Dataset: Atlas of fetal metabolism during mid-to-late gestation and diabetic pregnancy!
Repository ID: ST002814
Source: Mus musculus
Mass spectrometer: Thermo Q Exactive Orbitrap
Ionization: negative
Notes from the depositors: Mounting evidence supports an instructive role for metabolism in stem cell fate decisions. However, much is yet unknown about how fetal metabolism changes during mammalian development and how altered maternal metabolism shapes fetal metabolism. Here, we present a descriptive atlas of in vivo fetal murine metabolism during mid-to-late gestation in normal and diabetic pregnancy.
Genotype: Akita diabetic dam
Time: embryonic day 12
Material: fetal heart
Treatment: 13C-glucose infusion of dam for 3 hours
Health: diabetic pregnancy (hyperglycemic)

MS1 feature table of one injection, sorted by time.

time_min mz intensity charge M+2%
17.72 228.9312 2.0e5 - -
17.72 206.9488 1.5e5 - -
17.72 162.9591 6.7e4 - -
17.72 182.9378 6.4e4 - -
17.77 294.9028 6.1e4 - -
17.77 288.8860 2.7e4 - -
17.77 182.9799 2.3e4 - -
17.84 158.9427 4.3e4 - -
17.95 171.9590 2.7e4 - -
17.95 178.9021 2.1e4 - -
17.95 264.9078 1.9e4 - -
17.95 434.8410 1.2e4 - -
18.02 300.9159 2.5e4 - -
18.02 342.8722 2.1e4 - -
18.02 272.9213 1.6e4 - -
18.02 235.9037 1.5e4 - -
18.02 271.9074 1.5e4 - -
18.07 266.9286 4.8e4 - -
18.07 224.9146 3.5e4 - -
18.07 426.8533 1.4e4 - -
18.07 94.9815 1.2e4 - -
18.14 182.9875 7.4e4 - -
18.14 328.8781 5.5e4 - -
18.14 191.0185 2.7e4 - -
18.14 276.9008 2.6e4 - -
18.14 460.8418 1.3e4 - -
18.19 182.9550 5.4e4 - -
18.19 306.8966 4.4e4 - -
18.26 258.8909 1.8e4 - -
18.26 118.0076 1.3e4 - -
18.26 299.8870 1.2e4 - -
18.26 96.9868 1.1e4 - -
18.32 262.9073 6.1e4 - -
18.32 312.9014 1.9e4 - -
18.32 355.8771 1.2e4 - -
18.37 200.9563 1.1e5 - -
18.37 246.9292 5.1e4 - -
18.49 231.9143 2.0e4 - -
18.56 182.9462 2.0e4 - -
18.62 182.9375 7.5e4 - -
18.62 320.8892 2.6e4 - -
18.62 436.8244 1.1e4 - -
18.67 376.8596 4.2e4 - -
18.74 181.9577 1.1e4 - -
18.79 182.9552 5.3e4 - -
18.79 141.9650 1.2e4 - -
18.86 165.9421 2.9e4 - -
18.92 99.9703 1.2e4 - -
18.98 294.9231 1.5e4 - -
19.03 505.9872 1.6e4 - -
19.15 182.8984 2.2e4 - -
19.21 410.8351 2.0e4 - -
19.21 280.8726 1.5e4 - -
19.27 320.8642 1.2e4 - -
19.33 118.9501 3.2e4 - -
19.33 260.9231 2.8e4 - -
19.33 287.8796 1.4e4 - -
19.38 354.8778 6.7e4 - -
19.45 182.9353 8.4e4 - -
19.45 182.9874 6.9e4 - -
19.45 160.9635 3.9e4 - -
19.45 184.9316 2.6e4 - -
19.45 156.9474 1.5e4 - -
19.45 370.8925 1.5e4 - -
19.45 94.9686 1.2e4 - -
19.51 183.0290 4.8e4 - -
19.51 185.0264 1.5e4 - -
19.56 254.9185 2.2e5 - -
19.56 294.9109 6.0e4 - -
19.56 183.0273 3.4e4 - -
19.56 352.8941 1.9e4 - -
19.56 312.9103 1.6e4 - -
19.56 447.9948 1.5e4 - -
19.63 182.9902 7.5e4 - -
19.63 234.9440 5.5e4 - -
19.63 255.9180 2.6e4 - -
19.63 118.9407 1.2e4 - -
19.74 492.8330 1.2e4 - -
19.80 182.9982 2.1e4 - -
19.80 136.9607 2.0e4 - -
19.80 234.9564 1.4e4 - -
19.80 206.9364 1.3e4 - -
19.85 182.9551 5.5e4 - -
19.85 184.9893 2.4e4 - -
19.85 184.9512 1.8e4 - -
19.92 300.9038 3.1e4 - -
19.92 234.9254 1.2e4 - -
19.97 330.9126 1.2e4 - -
19.97 94.9687 1.2e4 - -
20.03 134.9842 1.1e5 - -
20.03 192.9185 2.7e4 - -
20.03 308.0568 1.7e4 - -
20.03 160.9348 1.2e4 - -
20.09 105.9344 2.6e4 - -
20.09 182.9435 1.3e4 - -
20.14 372.8756 1.4e4 - -
20.26 182.9906 7.2e4 - -
20.26 394.8588 1.7e4 - -
20.26 166.0763 1.3e4 - -
20.26 274.9249 1.2e4 - -
20.38 328.8867 3.0e4 - -
20.38 96.9587 2.0e4 - -
20.38 312.9131 1.2e4 - -
20.43 182.9377 6.6e4 - -
20.43 152.9256 2.0e4 - -
20.49 182.9554 5.4e4 - -
20.49 254.9303 3.4e4 - -
20.55 274.9181 1.2e4 - -
20.61 133.0169 3.2e4 - -
20.61 182.9807 1.8e4 - -
20.61 492.8333 1.2e4 - -
20.66 154.9584 9.7e4 - -
20.66 251.9465 3.9e4 - -
20.72 276.9255 2.6e4 - -
20.78 182.9561 5.5e4 - -
20.78 182.9435 1.2e4 - -
20.84 232.9487 3.9e4 - -
20.90 182.9547 5.7e4 - -
20.95 178.9743 4.6e4 - -
20.95 256.9014 1.5e4 - -
20.95 195.9507 1.3e4 - -
21.01 176.9407 3.5e4 - -
21.01 278.9220 1.4e4 - -
21.07 182.9876 7.7e4 - -
21.13 194.9513 2.0e5 - -
21.13 154.9709 6.9e4 - -
21.13 194.9634 3.4e4 - -
21.13 78.9576 2.2e4 - -
21.13 315.8847 2.1e4 - -
21.13 258.9471 1.5e4 - -
21.18 120.9709 2.1e5 - -
21.18 296.8822 2.9e4 - -
21.24 256.9152 1.8e4 - -
21.30 182.9304 4.7e4 - -
21.30 208.9526 3.1e4 - -
21.30 212.9495 2.2e4 - -
21.30 182.9766 1.8e4 - -
21.30 272.9290 1.4e4 - -
21.30 354.0412 1.3e4 - -
21.30 212.9619 1.2e4 - -
21.36 184.9857 2.3e4 - -
21.36 105.9344 2.2e4 - -
21.36 184.9370 1.2e4 - -
21.41 123.9451 3.6e4 - -
21.41 149.0806 1.2e4 - -
21.53 182.8985 3.5e4 - -
21.65 182.9918 6.5e4 - -
21.65 232.9363 1.8e4 - -
21.70 182.9385 4.9e4 - -
21.76 182.9898 7.0e4 - -
21.76 268.9197 2.8e4 - -
21.76 184.9871 2.6e4 - -
21.82 194.9049 3.8e4 - -
21.82 234.9320 3.4e4 - -
21.82 123.9450 3.2e4 - -
21.82 184.9305 1.9e4 - -
21.82 366.0465 1.5e4 - -
21.87 228.9268 2.7e4 - -
21.87 171.1208 1.2e4 - -
21.87 388.0285 1.2e4 - -
21.94 113.0342 1.4e4 - -
21.94 336.9056 1.2e4 - -
21.99 252.9434 3.4e4 - -
21.99 370.8418 1.4e4 - -
22.05 183.0296 3.4e4 - -
22.05 243.9798 3.4e4 - -
22.05 288.0697 2.7e4 - -
22.05 112.9345 1.7e4 - -
22.05 74.0233 1.2e4 - -
22.16 292.9157 2.7e4 - -
22.16 348.8604 2.2e4 - -
22.16 192.9746 2.1e4 - -
22.23 150.9367 2.2e4 - -
22.23 198.9166 1.6e4 - -
22.23 245.9768 1.2e4 - -
22.23 228.9396 1.2e4 - -
22.28 184.9893 1.7e4 - -
22.28 94.9817 1.5e4 - -
22.28 138.9815 1.5e4 - -
22.28 124.0390 1.4e4 - -
22.34 134.9598 6.9e4 - -
22.34 174.9663 1.6e4 - -
22.34 136.9479 1.4e4 - -
22.40 168.9599 1.1e5 - -
22.40 198.9485 2.8e4 - -
22.40 164.9382 2.3e4 - -
22.40 173.9688 2.3e4 - -
22.45 114.9502 6.4e4 - -
22.45 148.9605 4.2e4 - -
22.45 152.9822 3.0e4 - -
22.45 115.0499 1.3e4 - -
22.51 190.9176 5.2e4 - -
22.51 74.9924 4.8e4 - -
22.51 158.9747 2.4e4 - -
22.51 123.9451 2.4e4 - -
22.51 214.9328 2.0e4 - -
22.51 104.0524 1.5e4 - -
22.51 94.9628 1.4e4 - -
22.57 176.9347 5.6e4 - -
22.57 284.0480 2.5e4 - -
